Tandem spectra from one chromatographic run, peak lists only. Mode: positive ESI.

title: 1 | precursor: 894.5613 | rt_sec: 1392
m/z	相対強度 (%)
256.2629	17
257.2664	13
258.2700	3
394.0887	2
493.1114	21
494.1156	2
525.1784	6
526.1822	12
527.1833	9
581.2415	37
582.2446	100
583.2471	94
637.3035	19
638.3074	69
639.3102	88
659.2862	21
660.2889	5
$$$$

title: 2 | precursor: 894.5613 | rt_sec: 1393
m/z	相対強度 (%)
582.3553	2
637.4620	24
638.4617	83
639.3930	100
659.3839	2
$$$$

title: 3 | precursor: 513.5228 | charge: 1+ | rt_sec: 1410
m/z	相対強度 (%)
137.0504	4
226.7385	5
236.8993	4
243.1148	4
256.2631	57
257.2664	100
258.2698	55
328.9128	3
347.1316	5
458.0276	4
469.0826	6
$$$$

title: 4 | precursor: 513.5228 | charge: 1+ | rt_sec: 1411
m/z	相対強度 (%)
256.2366	52
257.2257	100
258.2046	54
495.3350	2
$$$$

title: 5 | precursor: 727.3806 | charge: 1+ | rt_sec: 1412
m/z	相対強度 (%)
104.1072	5
123.8678	5
180.2091	4
207.9388	5
253.1384	5
312.6664	4
369.1823	28
464.2208	4
497.8739	4
522.1501	5
557.2038	19
613.2665	76
659.2823	7
669.3297	100
700.2285	6
727.3769	9
$$$$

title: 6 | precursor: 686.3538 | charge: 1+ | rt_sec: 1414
m/z	相対強度 (%)
184.1205	4
407.4911	3
429.2570	4
430.2846	4
431.3170	13
496.4489	3
546.4387	30
583.3796	2
601.4235	2
626.5349	4
627.5302	3
628.5406	7
629.5978	2
642.5136	2
651.7433	2
667.8466	7
668.6177	9
669.4746	100
$$$$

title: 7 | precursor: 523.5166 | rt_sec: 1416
m/z	相対強度 (%)
104.1066	36
184.0729	100
258.1090	2
341.3055	2
506.3596	20
$$$$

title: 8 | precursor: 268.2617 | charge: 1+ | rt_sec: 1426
m/z	相対強度 (%)
81.0941	3
83.0583	2
88.0599	2
97.1209	3
102.0448	4
109.0961	2
111.1296	3
114.0704	2
123.1174	2
128.0565	2
135.0489	5
149.0730	3
151.1135	2
156.1837	3
163.1210	4
170.1282	3
172.2211	2
177.1674	3
184.1526	3
198.2273	4
212.1896	4
233.1989	55
249.2509	4
250.3040	3
251.2090	100
$$$$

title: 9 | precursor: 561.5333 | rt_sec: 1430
m/z	相対強度 (%)
128.1638	56
256.2651	100
267.1442	65
305.8379	61
328.2887	71
371.9337	52
371.9545	51
405.3753	74
489.6514	58
501.3875	84
$$$$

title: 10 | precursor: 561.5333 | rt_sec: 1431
m/z	相対強度 (%)
256.2563	12
271.2786	15
289.1814	18
294.2631	8
305.2340	5
306.2462	100
307.2708	4
341.3488	8
352.3423	5
389.2899	2
390.3933	3
393.4216	3
428.4324	4
434.0483	12
447.4185	2
459.3002	3
461.3279	6
474.5178	3
475.7122	3
476.5087	6
477.3105	3
487.3719	5
489.3335	3
499.4451	4
500.4945	5
501.5074	11
502.4023	5
503.3793	16
504.5438	3
515.5038	6
517.4673	5
525.5777	3
533.8121	3
543.4125	48
544.3976	30
552.7178	3
$$$$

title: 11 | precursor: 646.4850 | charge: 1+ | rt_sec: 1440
m/z	相対強度 (%)
363.4093	2
429.3983	2
431.4070	5
432.3998	8
475.4460	12
487.5478	3
488.4450	4
492.5523	8
517.4773	9
518.4856	34
526.3672	7
534.3971	100
535.4687	3
541.5396	13
560.5399	7
574.5813	5
599.6768	23
631.5306	26
632.6542	2
$$$$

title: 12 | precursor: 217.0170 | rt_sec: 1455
m/z	相対強度 (%)
95.1278	3
109.1442	3
111.0423	5
114.9820	13
129.8912	3
133.0328	9
134.9647	6
143.0291	4
147.0476	10
149.0189	6
155.0438	39
156.0942	3
157.0272	100
157.9071	3
161.0399	10
173.0420	55
174.0804	2
175.0479	18
175.9766	8
188.2396	2
189.1047	15
193.9474	4
198.0819	3
199.0556	62
$$$$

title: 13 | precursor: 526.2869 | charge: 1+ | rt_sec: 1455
m/z	相対強度 (%)
167.9795	24
184.0731	3
185.9901	3
465.2341	100
470.1198	7
483.2446	4
526.2864	74
$$$$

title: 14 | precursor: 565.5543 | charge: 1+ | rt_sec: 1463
m/z	相対強度 (%)
248.2531	2
265.1819	2
266.2088	3
282.2577	50
283.2514	100
284.2335	54
547.5051	2
$$$$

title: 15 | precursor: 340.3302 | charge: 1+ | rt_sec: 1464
m/z	相対強度 (%)
95.0311	4
97.0834	5
127.1204	6
137.1813	4
148.9533	5
151.0733	4
165.8125	10
177.1648	3
184.9951	4
186.0525	9
200.0524	6
209.1139	10
214.0414	4
228.0918	3
237.2191	8
238.1375	4
253.1378	5
256.1739	11
267.2596	44
270.2790	10
273.2874	4
280.3190	30
281.2436	6
282.3398	4
283.2896	6
284.2709	9
291.3462	21
292.3587	4
296.2434	7
298.3734	29
308.3264	7
309.3675	7
312.3440	95
322.2944	100
323.2644	33
325.1369	4
$$$$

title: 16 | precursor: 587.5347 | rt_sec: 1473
m/z	相対強度 (%)
271.2610	13
282.1858	41
289.3227	26
305.3202	13
306.2909	100
307.2043	9
311.3142	7
325.1951	7
370.1992	21
381.3122	7
397.2913	8
401.3120	8
445.9109	12
447.4831	28
461.4312	6
473.5573	12
487.4931	7
489.4300	21
499.5083	13
500.3987	6
501.4413	6
502.3331	6
513.4630	8
524.7151	8
526.6369	8
527.4589	26
529.4512	20
530.5761	8
531.4202	8
543.1959	8
551.4325	6
552.5956	6
558.0189	12
569.3765	92
570.3939	48
579.4066	11
$$$$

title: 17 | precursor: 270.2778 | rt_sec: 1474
m/z	相対強度 (%)
73.9170	2
85.0859	2
97.0455	2
111.0769	2
129.0867	3
138.1120	2
141.0275	3
151.0955	7
167.1618	2
171.0652	4
184.1150	2
186.2097	8
192.1533	3
196.1382	11
197.1919	3
211.2291	5
212.1003	7
224.1938	3
225.1855	5
234.2125	22
235.2626	28
236.0839	3
252.2400	67
253.2005	100
$$$$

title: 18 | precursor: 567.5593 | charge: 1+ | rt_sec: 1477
m/z	相対強度 (%)
237.1927	6
282.2952	23
283.2976	66
284.2458	80
285.3009	85
286.1814	23
321.3580	8
325.2601	7
333.2558	6
361.4153	12
367.2729	6
379.4681	9
380.2477	6
381.3532	6
395.3787	8
411.3930	6
423.4028	12
426.5178	12
427.3131	11
435.4639	20
449.4047	8
451.6954	14
465.5259	9
469.3743	6
477.5626	14
479.4524	12
482.4273	8
493.4356	17
495.5190	45
507.5530	64
509.5054	10
511.3869	7
529.5196	8
531.4536	8
549.5473	100
550.5478	23
$$$$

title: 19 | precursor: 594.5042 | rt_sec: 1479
m/z	相対強度 (%)
95.0850	3
97.1008	2
109.1008	3
123.1165	2
128.1067	2
135.1166	2
142.1223	2
149.1323	3
156.1382	2
170.1537	2
184.1693	3
198.1850	2
234.0826	5
245.2258	9
247.2415	4
248.0983	6
257.1728	6
263.2363	24
264.1805	7
265.2522	7
280.2630	18
282.2785	33
283.2824	2
313.2353	100
313.7362	16
344.1919	44
345.1961	4
346.2073	94
347.2110	7
362.2022	8
$$$$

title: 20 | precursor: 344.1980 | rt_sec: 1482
m/z	相対強度 (%)
106.0747	14
149.0252	7
179.1732	8
189.1081	21
190.0426	14
196.1245	8
198.1220	9
204.0819	9
208.1366	9
217.1103	88
218.0780	69
232.1476	21
241.1085	10
243.1182	8
244.1321	8
245.1987	45
246.1325	14
259.0723	18
260.0982	8
263.2570	40
272.0753	7
273.2391	15
280.2219	100
284.1136	8
287.1731	17
288.1587	11
300.2187	10
301.1920	14
302.2604	7
316.2784	7
325.2868	20
326.2632	97
327.2210	34
339.2680	9
340.1487	15
342.2816	8
$$$$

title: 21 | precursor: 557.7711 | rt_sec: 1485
m/z	相対強度 (%)
276.1439	11
277.0099	10
283.2797	12
299.2759	9
314.1954	10
325.2178	12
339.4154	9
344.3156	9
371.3899	19
387.1947	11
397.2464	9
411.3385	30
416.8454	34
425.4266	12
437.1620	9
460.4972	16
470.3186	9
473.4018	10
483.4040	21
484.3877	9
497.4178	55
498.4195	17
499.4023	24
500.4709	10
501.2426	9
513.4655	17
514.4987	17
515.7686	14
521.4684	19
522.5640	20
525.4159	10
539.4343	92
540.4689	100
541.3579	26
548.9524	10
549.5624	9
$$$$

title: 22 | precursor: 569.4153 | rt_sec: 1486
m/z	相対強度 (%)
253.1143	4
284.3385	3
286.3244	6
287.1595	5
288.2862	100
291.1855	3
295.2194	3
297.2450	3
309.2985	3
313.3141	3
337.1059	3
339.2578	3
355.7484	4
383.2862	4
397.2932	4
403.4696	3
423.3919	3
425.2908	5
428.4943	23
429.4167	5
454.4681	3
480.6902	3
481.4668	9
482.3698	3
494.3333	3
495.4002	7
509.4411	13
511.3628	3
527.1112	3
533.3291	5
534.4779	3
541.5338	3
542.5745	3
551.5135	45
552.5487	6
559.9952	3
$$$$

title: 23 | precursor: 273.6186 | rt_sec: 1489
m/z	相対強度 (%)
62.0567	6
123.0599	10
135.0341	9
147.0743	7
149.0039	5
151.1320	13
153.1346	5
164.1551	6
171.1715	9
177.1536	27
181.1849	11
189.1246	6
191.1578	33
196.1253	42
197.1279	16
199.0110	13
200.1906	13
201.0805	11
203.1443	13
213.1199	34
214.0977	7
215.0953	25
217.0891	5
221.1030	9
227.2238	9
229.0151	11
231.2405	23
232.2424	15
237.2316	21
245.2590	18
255.2627	100
256.2768	73
257.1192	35
264.2210	8
265.1744	15
266.1997	5
$$$$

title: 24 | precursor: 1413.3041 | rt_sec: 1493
m/z	相対強度 (%)
556.1719	32
559.2366	26
563.4169	26
572.3369	11
667.2728	29
730.5251	37
765.5165	18
834.5121	22
836.1907	8
906.8995	14
1045.9418	67
1047.4010	18
1131.9590	41
1140.0793	67
1157.5050	13
1168.9895	38
1266.9865	50
1280.7797	47
1284.9047	44
1289.3206	47
1296.0864	33
1328.7883	50
1352.8131	38
1377.3984	40
1380.6315	35
1381.8993	82
1395.3816	51
1396.0031	100
$$$$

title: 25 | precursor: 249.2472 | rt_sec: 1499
m/z	相対強度 (%)
81.0727	20
82.1037	8
95.0287	15
96.1320	21
97.1214	8
107.0160	9
108.0605	10
109.0454	18
110.0037	27
121.0128	27
122.0776	44
123.1049	21
124.1350	22
135.0536	52
136.0643	95
137.0865	54
138.0763	12
149.0795	55
150.1132	100
151.0934	81
152.0868	25
153.1257	12
163.2015	24
164.0986	78
165.0901	76
166.0950	32
167.0708	15
177.1681	20
178.1160	58
179.1528	58
192.1523	48
193.1732	45
206.1877	19
207.1698	26
221.1904	16
231.1554	15
$$$$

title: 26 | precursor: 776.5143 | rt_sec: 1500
m/z	相対強度 (%)
495.1217	5
577.5182	65
591.5818	100
635.6840	14
636.5586	3
691.3153	9
716.4731	2
758.3824	10
759.4366	4
$$$$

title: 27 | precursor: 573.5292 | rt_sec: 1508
m/z	相対強度 (%)
292.3109	15
293.1923	3
304.2214	84
311.3038	5
335.1866	4
346.0496	4
379.3805	6
398.4406	3
404.6977	4
415.3280	4
425.4162	5
426.4154	7
427.4023	4
432.8453	7
433.9529	55
438.1492	5
440.3222	3
443.3563	4
475.2523	4
485.4261	7
487.4325	4
488.2023	4
499.4640	4
513.3244	18
514.3600	11
515.3168	10
516.3463	5
529.4459	5
530.5891	4
537.4409	7
538.4718	8
546.2576	4
555.4825	51
556.5003	43
557.5616	8
573.5215	100
$$$$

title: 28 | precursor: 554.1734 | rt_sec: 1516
m/z	相対強度 (%)
270.2793	15
271.2592	28
272.2685	15
282.2855	19
283.2842	40
284.2704	35
285.3123	8
303.1752	6
327.2613	3
335.3047	5
369.3822	6
371.2420	3
479.3776	2
493.6042	5
494.4921	5
498.4799	3
517.6226	3
519.3959	4
535.5396	12
536.4687	38
537.4897	100
$$$$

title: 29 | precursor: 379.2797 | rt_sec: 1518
m/z	相対強度 (%)
95.1137	2
123.0615	4
135.1284	3
149.0834	2
151.0747	4
154.1224	2
163.2114	3
177.0477	3
179.1412	4
209.1750	3
215.1774	3
228.9765	5
235.2259	3
251.1135	3
255.2287	2
263.2987	3
277.2774	4
291.2504	7
295.2227	2
303.3354	2
307.2634	3
317.3315	3
319.2991	10
320.2287	10
321.2955	4
323.2675	18
325.2645	21
333.3043	4
335.3312	3
336.2531	2
343.3268	16
344.3192	5
351.3141	5
361.3337	100
362.4047	7
$$$$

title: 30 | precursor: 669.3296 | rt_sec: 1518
m/z	相対強度 (%)
175.0152	2
181.0258	28
189.0309	5
227.0463	4
241.0623	2
245.0932	9
283.1088	14
313.1194	37
339.1714	3
353.1866	3
369.1819	100
383.1969	3
501.1429	4
557.2046	50
613.2670	62
669.3298	19
$$$$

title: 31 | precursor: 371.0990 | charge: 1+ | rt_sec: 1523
m/z	相対強度 (%)
106.0858	4
116.9676	10
149.0447	6
195.0357	46
217.1226	4
266.9985	83
268.9494	3
268.9779	5
281.0505	11
282.3149	3
285.0092	100
299.0611	5
310.3097	54
310.9975	3
335.2014	7
339.0374	5
342.3638	3
354.3359	9
355.0690	97
$$$$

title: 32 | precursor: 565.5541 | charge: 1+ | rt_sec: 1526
m/z	相対強度 (%)
248.2439	3
265.2857	3
266.2558	4
267.2089	2
282.3070	55
283.3060	100
284.2810	58
$$$$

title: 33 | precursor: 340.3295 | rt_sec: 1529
m/z	相対強度 (%)
149.1048	3
165.2063	3
171.9809	2
186.0302	6
199.9942	5
214.1988	3
226.1708	2
228.1758	4
242.1192	5
266.2480	23
267.2499	8
269.2352	8
270.3045	4
280.2085	7
281.2922	3
282.3460	3
283.3156	3
284.3508	3
296.2780	2
298.2878	3
312.3480	22
322.3505	100
323.3768	25
$$$$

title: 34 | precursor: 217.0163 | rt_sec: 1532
m/z	相対強度 (%)
105.0674	7
111.0202	5
115.0805	4
119.0685	11
121.0476	5
123.1113	6
128.9805	5
130.0799	6
131.0351	3
133.0563	15
135.0631	5
141.1475	4
143.0094	4
147.1039	22
154.9671	75
157.1135	100
157.8093	7
159.1606	6
161.0590	24
171.0703	6
173.0744	85
175.1432	19
175.9053	5
182.0940	7
187.0971	4
189.2044	23
198.1850	3
199.0306	72
200.1403	5
$$$$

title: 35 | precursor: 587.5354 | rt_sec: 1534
m/z	相対強度 (%)
120.8883	7
175.8121	7
210.9156	7
233.2658	7
252.2460	8
256.1324	7
279.8848	7
327.2385	7
425.1301	6
425.1462	6
493.3858	9
513.2803	7
531.2625	100
532.2632	19
552.3799	10
583.1735	7
$$$$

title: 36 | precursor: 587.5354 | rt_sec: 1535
m/z	相対強度 (%)
282.2603	9
289.3315	3
304.3638	3
306.3758	12
339.3409	2
345.3526	3
370.3097	7
391.3886	2
392.3882	2
397.3268	2
399.4563	3
421.4236	3
445.9105	5
446.8545	5
455.4526	4
457.4922	3
489.5039	3
499.5076	9
503.1176	3
513.3624	3
525.6068	4
527.4573	12
528.4019	2
529.6358	9
531.2405	72
532.3886	18
543.4117	3
544.4937	4
545.3889	3
551.4755	5
555.4963	3
559.6174	2
569.5672	21
570.4359	11
578.5368	3
587.5278	100
$$$$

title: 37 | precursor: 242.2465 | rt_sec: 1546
m/z	相対強度 (%)
74.0568	4
88.0912	12
96.9623	2
101.1263	4
102.0524	5
111.0771	5
116.1091	2
138.0204	5
140.0148	2
142.1630	6
143.0712	5
153.1912	3
154.8432	4
156.0724	4
157.1799	6
158.1152	4
164.2025	2
168.0182	9
169.1986	4
172.1420	6
182.1198	10
184.1048	5
185.2288	4
186.1451	9
186.9942	4
195.2359	2
196.1690	4
197.9537	4
200.1761	9
206.2599	38
207.2384	19
223.2518	9
224.2097	100
225.2385	85
226.1747	4
$$$$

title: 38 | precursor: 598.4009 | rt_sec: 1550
m/z	相対強度 (%)
203.0876	2
219.1516	100
220.1214	73
525.0737	7
579.9330	2
580.7571	7
581.4986	17
$$$$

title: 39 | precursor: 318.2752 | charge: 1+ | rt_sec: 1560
m/z	相対強度 (%)
109.0000	10
123.1063	10
149.0033	27
150.1006	11
151.0988	7
163.0966	7
164.0821	9
173.1732	9
177.1583	12
181.1328	8
189.1226	7
191.1346	15
192.1769	10
204.0918	18
209.0117	8
215.1434	7
219.1663	15
220.1433	13
230.1287	9
233.0661	10
234.8964	11
257.2517	17
261.1691	9
262.1761	48
263.1681	27
273.2933	14
275.2388	8
276.1501	19
277.1418	7
282.2813	19
283.2128	16
287.9785	10
300.2583	100
301.2396	65
302.2398	13
309.2599	8
$$$$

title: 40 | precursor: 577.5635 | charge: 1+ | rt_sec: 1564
m/z	相対強度 (%)
149.1179	3
184.0060	3
240.2083	2
247.2115	3
265.2007	7
270.1500	19
273.2454	9
282.2071	27
291.2664	13
296.2155	38
308.2488	100
309.1567	4
321.2710	4
360.2667	4
419.7779	3
428.6741	2
447.3096	4
459.2617	3
489.4667	2
492.2721	3
493.1611	2
503.5649	9
517.4122	21
518.4802	9
519.5042	11
522.4479	5
531.4838	2
533.3977	2
534.3832	3
541.4390	4
542.3468	3
559.4609	43
560.5591	18
561.3444	3
568.8086	3
569.5488	4
$$$$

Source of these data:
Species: Homo sapiens
Acquired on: LTQ Orbitrap Velos
This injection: method: lipidomics, positive mode; time: 18 hours; material: Calu-3 2B4 cells; treatment: MERS-CoV delta16 mutant infection
Data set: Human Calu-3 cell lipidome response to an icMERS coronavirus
